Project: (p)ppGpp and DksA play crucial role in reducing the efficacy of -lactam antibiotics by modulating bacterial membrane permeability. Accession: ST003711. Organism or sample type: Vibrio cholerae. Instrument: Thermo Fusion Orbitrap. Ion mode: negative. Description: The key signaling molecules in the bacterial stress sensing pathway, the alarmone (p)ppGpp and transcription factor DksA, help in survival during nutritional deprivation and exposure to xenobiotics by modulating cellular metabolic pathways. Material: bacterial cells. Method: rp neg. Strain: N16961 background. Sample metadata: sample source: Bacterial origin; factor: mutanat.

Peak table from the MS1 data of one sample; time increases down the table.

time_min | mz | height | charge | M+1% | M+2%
5.66 | 227.9671 | 3.3e3 | - | - | -
5.66 | 365.8494 | 3.1e3 | - | - | -
5.69 | 91.0141 | 1.4e4 | - | - | -
5.69 | 473.5403 | 8.3e3 | - | - | -
5.69 | 292.9091 | 4.9e3 | - | - | -
5.69 | 440.8893 | 4.2e3 | - | - | -
5.69 | 135.0311 | 3.2e3 | - | - | -
5.72 | 130.9440 | 3.4e4 | - | - | -
5.72 | 207.8368 | 1.5e4 | - | - | -
5.72 | 91.2346 | 6.1e3 | - | - | -
5.72 | 187.8735 | 4.1e3 | - | - | -
5.72 | 554.8907 | 3.5e3 | - | - | -
5.72 | 415.5350 | 3.4e3 | - | - | -
5.75 | 230.9559 | 2.2e4 | - | - | -
5.75 | 158.0822 | 1.9e4 | - | - | -
5.75 | 163.8973 | 6.9e3 | - | - | -
5.75 | 174.8288 | 5.2e3 | - | - | -
5.75 | 598.8546 | 4.7e3 | - | - | -
5.75 | 196.9440 | 4.4e3 | - | - | -
5.75 | 224.9089 | 3.6e3 | - | - | -
5.75 | 91.0545 | 3.4e3 | - | - | -
5.78 | 443.8656 | 9.0e3 | - | - | -
5.78 | 209.8339 | 6.6e3 | - | - | -
5.78 | 136.8629 | 6.2e3 | - | - | -
5.78 | 127.8701 | 6.1e3 | - | - | -
5.78 | 169.8336 | 4.5e3 | - | - | -
5.78 | 243.9471 | 4.4e3 | - | - | -
5.78 | 504.8648 | 4.2e3 | - | - | -
5.78 | 258.8192 | 4.1e3 | - | - | -
5.78 | 270.9710 | 3.9e3 | - | - | -
5.81 | 197.0431 | 2.8e4 | - | - | -
5.81 | 395.0313 | 1.9e4 | - | - | -
5.81 | 298.1774 | 1.8e4 | - | - | -
5.81 | 442.5237 | 1.7e4 | - | - | -
5.81 | 886.0544 | 1.7e4 | - | - | -
5.81 | 812.0488 | 1.4e4 | - | - | -
5.81 | 214.0334 | 1.3e4 | - | - | -
5.81 | 858.0545 | 1.2e4 | - | - | -
5.81 | 90.7736 | 4.2e3 | - | - | -
5.81 | 307.8959 | 3.6e3 | - | - | -
5.81 | 188.9980 | 3.3e3 | - | - | -
5.84 | 90.9928 | 1.3e4 | - | - | -
5.84 | 312.1931 | 5.5e3 | - | - | -
5.84 | 182.8967 | 4.8e3 | - | - | -
5.84 | 164.9474 | 3.4e3 | - | - | -
5.84 | 267.0099 | 3.4e3 | - | - | -
5.84 | 216.8803 | 3.1e3 | - | - | -
5.87 | 114.9896 | 7.7e3 | - | - | -
5.87 | 172.8320 | 5.9e3 | - | - | -
5.87 | 334.9975 | 5.4e3 | - | - | -
5.90 | 128.9594 | 2.6e4 | - | - | -
5.90 | 179.0349 | 4.7e3 | - | - | -
5.90 | 68.9955 | 4.2e3 | - | - | -
5.90 | 361.8723 | 4.0e3 | - | - | -
5.90 | 547.8567 | 3.9e3 | - | - | -
5.90 | 133.0141 | 3.7e3 | - | - | -
5.90 | 403.8787 | 3.6e3 | - | - | -
5.90 | 85.0293 | 3.3e3 | - | - | -
5.90 | 315.8777 | 3.0e3 | - | - | -
5.93 | 273.0342 | 8.5e3 | - | - | -
5.93 | 605.8887 | 5.8e3 | - | - | -
5.93 | 297.9007 | 4.1e3 | - | - | -
5.93 | 88.9879 | 3.6e3 | - | - | -
5.93 | 536.8845 | 3.6e3 | - | - | -
5.93 | 420.8414 | 3.4e3 | - | - | -
5.95 | 480.5482 | 2.0e4 | 2 | 35 | -
5.95 | 192.9934 | 7.7e3 | - | - | -
5.95 | 578.8694 | 4.1e3 | - | - | -
5.95 | 320.9038 | 3.5e3 | - | - | -
5.95 | 90.9527 | 3.2e3 | - | - | -
5.95 | 376.9039 | 2.9e3 | - | - | -
5.98 | 90.9955 | 1.2e4 | - | - | -
5.98 | 91.2347 | 6.4e3 | - | - | -
5.98 | 511.8530 | 5.1e3 | - | - | -
5.98 | 393.8940 | 4.0e3 | - | - | -
5.98 | 130.9575 | 3.6e3 | - | - | -
5.98 | 480.8864 | 3.0e3 | - | - | -
5.98 | 447.9186 | 2.9e3 | - | - | -
6.01 | 195.9679 | 5.9e3 | - | - | -
6.01 | 167.8366 | 5.7e3 | - | - | -
6.01 | 511.7924 | 5.6e3 | - | - | -
6.01 | 433.8369 | 4.7e3 | - | - | -
6.01 | 324.8809 | 4.4e3 | - | - | -
6.01 | 528.8434 | 4.2e3 | - | - | -
6.01 | 159.9863 | 3.9e3 | - | - | -
6.01 | 161.8498 | 3.0e3 | - | - | -
6.04 | 139.0763 | 2.5e4 | - | - | -
6.04 | 306.9243 | 4.3e3 | - | - | -
6.04 | 284.9248 | 4.2e3 | - | - | -
6.04 | 146.9876 | 4.2e3 | - | - | -
6.04 | 163.9287 | 4.1e3 | - | - | -
6.04 | 352.9124 | 3.7e3 | - | - | -
6.04 | 485.8871 | 3.6e3 | - | - | -
6.04 | 142.9925 | 3.6e3 | - | - | -
6.04 | 135.0311 | 2.9e3 | - | - | -
6.04 | 464.8787 | 2.6e3 | - | - | -
6.07 | 806.1324 | 3.5e4 | - | - | -
6.07 | 259.1301 | 1.5e4 | - | - | -
6.07 | 143.1076 | 5.7e3 | - | - | -
6.07 | 126.8808 | 4.6e3 | - | - | -
